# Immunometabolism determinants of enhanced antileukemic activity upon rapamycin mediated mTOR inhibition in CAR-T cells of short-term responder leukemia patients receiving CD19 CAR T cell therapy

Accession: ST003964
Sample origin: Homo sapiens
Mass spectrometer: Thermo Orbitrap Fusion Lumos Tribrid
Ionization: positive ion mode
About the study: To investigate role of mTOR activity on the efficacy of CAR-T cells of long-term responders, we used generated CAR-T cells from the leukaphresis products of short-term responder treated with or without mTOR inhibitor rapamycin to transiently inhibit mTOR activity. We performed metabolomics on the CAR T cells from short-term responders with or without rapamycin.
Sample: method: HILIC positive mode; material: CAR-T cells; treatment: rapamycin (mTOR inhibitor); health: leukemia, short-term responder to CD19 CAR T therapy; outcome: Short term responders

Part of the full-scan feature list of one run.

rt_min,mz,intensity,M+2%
12.15,124.087,4.7e5,-
12.16,125.107,6.8e5,-
12.19,392.034,1.5e6,3
12.19,106.086,8.2e5,-
12.19,102.128,6.8e5,-
12.19,427.044,2.5e5,-
12.19,414.016,1.4e5,-
12.20,122.081,4.2e5,-
12.20,403.990,1.9e5,-
12.20,446.038,1.3e5,-
12.21,118.123,1.3e6,-
12.21,124.087,4.6e5,-
12.22,74.096,1.4e6,-
12.22,173.021,6.6e5,-
12.22,216.985,6.4e5,-
12.22,130.159,3.7e5,-
12.22,542.066,3.2e5,-
12.22,695.132,2.2e5,-
12.22,564.047,1.9e5,-
12.22,717.114,1.8e5,-
12.22,386.026,1.3e5,-
12.23,98.984,4.4e5,-
12.23,195.003,2.4e5,-
12.24,468.020,1.6e5,-
12.25,251.995,1.2e5,-
12.26,97.991,1.9e5,-
12.28,81.045,4.0e5,-
12.29,141.983,2.8e5,-
12.30,102.128,6.5e5,-
12.30,202.000,1.9e5,-
12.30,97.028,1.6e5,-
12.30,154.005,1.3e5,-
12.30,247.094,1.3e5,-
12.31,124.087,4.8e5,-
12.31,175.985,2.2e5,-
12.32,325.043,1.2e6,-
12.32,157.975,7.1e5,-
12.32,180.979,6.0e5,-
12.32,347.025,6.0e5,-
12.32,369.007,4.3e5,-
12.32,364.065,1.7e5,-
12.32,297.991,1.2e5,-
12.33,175.001,2.4e5,-
12.33,210.993,1.7e5,-
12.33,222.005,1.5e5,-
12.34,289.981,6.6e5,42
12.34,330.957,2.7e5,-
12.34,255.065,1.8e5,-
12.34,206.059,1.8e5,-
12.34,308.975,1.3e5,-
12.34,294.006,1.3e5,-
12.35,139.988,7.6e5,-
12.35,200.023,7.1e5,-
12.35,158.012,6.0e5,-
12.35,165.051,5.6e5,-
12.35,216.028,1.4e5,-
12.35,176.997,1.1e5,-
12.36,102.128,6.5e5,-
12.36,98.975,1.4e5,-
12.37,192.024,1.5e6,-
12.37,333.061,8.2e5,-
12.37,227.034,4.7e5,-
12.37,311.983,3.1e5,-
12.37,290.135,2.8e5,-
12.37,264.001,2.6e5,-
12.37,305.967,2.1e5,-
12.37,396.007,1.9e5,-
12.37,417.989,1.6e5,-
12.37,170.092,1.4e5,-
12.37,312.117,1.3e5,-
12.37,246.029,1.1e5,-
12.38,351.033,8.3e5,35
12.38,290.001,5.8e5,-
12.38,371.036,5.7e5,-
12.38,431.037,4.5e5,-
12.38,373.015,4.1e5,-
12.38,262.907,3.7e5,-
12.38,375.011,1.8e5,-
12.38,215.016,1.5e5,-
12.38,472.096,1.2e5,-
12.39,349.054,9.0e5,-
12.39,137.046,4.7e5,-
12.39,283.984,4.1e5,-
12.39,80.049,3.6e5,-
12.39,149.057,3.3e5,-
12.39,85.028,2.6e5,-
12.39,403.943,1.9e5,-
12.39,496.107,1.8e5,-
12.39,79.042,1.7e5,-
12.39,380.858,1.4e5,-
12.39,387.978,1.4e5,-
12.39,323.939,1.4e5,-
12.39,352.055,1.3e5,-
12.39,278.910,1.2e5,-
12.39,449.011,1.2e5,-
12.40,330.073,1.1e6,5
12.40,381.961,6.2e5,-
12.40,479.938,3.6e5,-
12.40,152.032,2.5e5,-
12.40,301.957,2.4e5,-
